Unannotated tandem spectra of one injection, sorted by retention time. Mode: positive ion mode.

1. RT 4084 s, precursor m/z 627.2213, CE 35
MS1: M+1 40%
[323.2122,4]
[443.3235,100]
[444.1946,8]
[459.8977,4]
[461.0074,79]
[462.1327,12]
[479.3425,8]
[487.6766,15]
[488.7686,77]
[489.7709,5]
[537.3072,5]
[563.3892,5]
[582.1927,5]
[591.1524,5]
[593.4144,18]
[595.5131,9]
[609.2662,19]
[610.4948,10]

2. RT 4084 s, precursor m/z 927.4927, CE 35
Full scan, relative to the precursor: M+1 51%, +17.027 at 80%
[359.0287,71]
[437.3288,40]
[555.3227,34]
[585.2795,41]
[732.4502,37]
[734.2043,33]
[741.7209,78]
[774.2767,55]
[779.3573,60]
[781.5778,61]
[796.6840,56]
[854.9061,64]
[858.2200,50]
[877.5051,48]
[883.2808,54]
[895.7313,45]
[904.4663,54]
[909.3476,100]

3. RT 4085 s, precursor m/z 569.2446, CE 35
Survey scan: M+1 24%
[179.0087,14]
[273.1638,9]
[275.2524,13]
[309.1977,33]
[317.2441,12]
[327.0865,29]
[403.4258,16]
[405.4396,11]
[421.4125,27]
[439.3565,26]
[493.3697,12]
[495.4177,9]
[524.3737,28]
[525.4020,15]
[550.4751,26]
[551.4234,100]
[559.6075,28]
[560.4793,9]

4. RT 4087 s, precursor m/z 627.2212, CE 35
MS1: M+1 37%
[341.1168,2]
[368.1837,2]
[439.2393,4]
[443.2830,100]
[459.1978,3]
[461.0059,64]
[477.4149,3]
[478.3949,14]
[479.2690,5]
[486.7523,4]
[487.9205,7]
[488.6541,65]
[562.3171,2]
[563.5109,3]
[595.5233,2]
[608.5733,5]
[609.3880,8]
[617.5566,2]

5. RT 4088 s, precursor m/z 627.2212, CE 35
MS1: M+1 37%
[443.2354,100]
[444.2524,4]
[461.0307,78]
[461.8440,4]
[479.3221,4]
[487.4213,6]
[488.1366,19]
[488.7675,62]
[489.8275,2]
[497.1528,3]
[523.2056,3]
[581.0141,2]
[581.7178,2]
[591.5171,3]
[592.3313,2]
[593.3754,5]
[609.2717,6]
[610.3636,5]

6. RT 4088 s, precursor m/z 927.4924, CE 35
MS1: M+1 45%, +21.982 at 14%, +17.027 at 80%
[517.1926,55]
[579.5349,42]
[649.9429,44]
[685.5921,64]
[733.3771,87]
[778.4111,49]
[779.7021,100]
[796.6869,53]
[826.0762,43]
[849.0334,71]
[851.0250,44]
[867.1031,57]
[881.3415,50]
[882.9843,55]
[907.0043,43]
[908.6438,60]
[909.6998,64]
[918.7527,43]

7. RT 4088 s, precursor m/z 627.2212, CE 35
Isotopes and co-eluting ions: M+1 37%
[341.2963,5]
[443.2654,30]
[444.3264,100]
[445.3926,6]
[461.1396,37]
[462.1091,74]
[463.0095,8]
[488.2591,14]
[489.1318,49]
[489.8695,63]
[537.2643,11]
[565.1542,22]
[569.4824,9]
[583.3754,20]
[594.2911,14]
[595.2668,17]
[610.2687,18]
[611.2231,24]

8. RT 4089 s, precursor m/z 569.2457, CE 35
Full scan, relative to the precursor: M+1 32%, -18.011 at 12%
[179.0517,9]
[180.9879,12]
[309.1324,47]
[327.0854,32]
[403.1427,26]
[405.3531,19]
[421.3378,36]
[439.2716,23]
[475.5056,10]
[493.3888,14]
[495.4251,12]
[523.2841,10]
[524.4106,18]
[525.3709,10]
[550.6087,30]
[551.3411,100]
[559.6273,17]
[560.3809,12]

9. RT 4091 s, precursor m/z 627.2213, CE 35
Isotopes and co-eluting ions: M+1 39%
[323.1768,3]
[443.2629,100]
[459.4990,2]
[461.0324,70]
[478.4473,6]
[479.5121,4]
[486.0874,2]
[487.5744,8]
[488.7427,57]
[497.3993,4]
[595.4463,2]
[608.4055,3]

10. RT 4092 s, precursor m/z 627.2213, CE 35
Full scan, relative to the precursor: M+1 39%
[241.0973,2]
[311.2711,2]
[439.1777,2]
[443.2822,100]
[444.3467,4]
[461.0336,85]
[462.0001,3]
[479.3712,3]
[487.7273,10]
[488.7968,74]
[609.3082,6]
[610.1723,6]

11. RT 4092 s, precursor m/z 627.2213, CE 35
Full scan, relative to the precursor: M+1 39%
[443.3979,44]
[444.3323,100]
[445.2384,11]
[461.4068,72]
[462.2014,74]
[480.8300,6]
[488.4973,31]
[489.1541,40]
[489.8082,90]
[490.8304,7]
[537.3756,13]
[565.4439,6]
[583.3809,20]
[592.6667,8]
[594.5617,8]
[595.4225,8]
[610.4772,24]
[611.4901,20]

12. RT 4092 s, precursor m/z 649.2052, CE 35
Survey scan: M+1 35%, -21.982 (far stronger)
[391.1151,22]
[529.2502,100]
[530.2996,4]
[574.5508,2]
[588.6404,2]
[630.3458,2]
[631.5422,5]
[634.4739,4]

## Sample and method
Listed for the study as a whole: Petroselinum crispum, blank sample
Instrument: LTQ-FT (Thermo Fisher Scientific)
This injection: tissue: root; treatment: cultivation shelf grown, 15N labeled; organism: Petroselinum crispum; cultivar: Paramount
Dataset: LC-MS analysis of parsley
Accession: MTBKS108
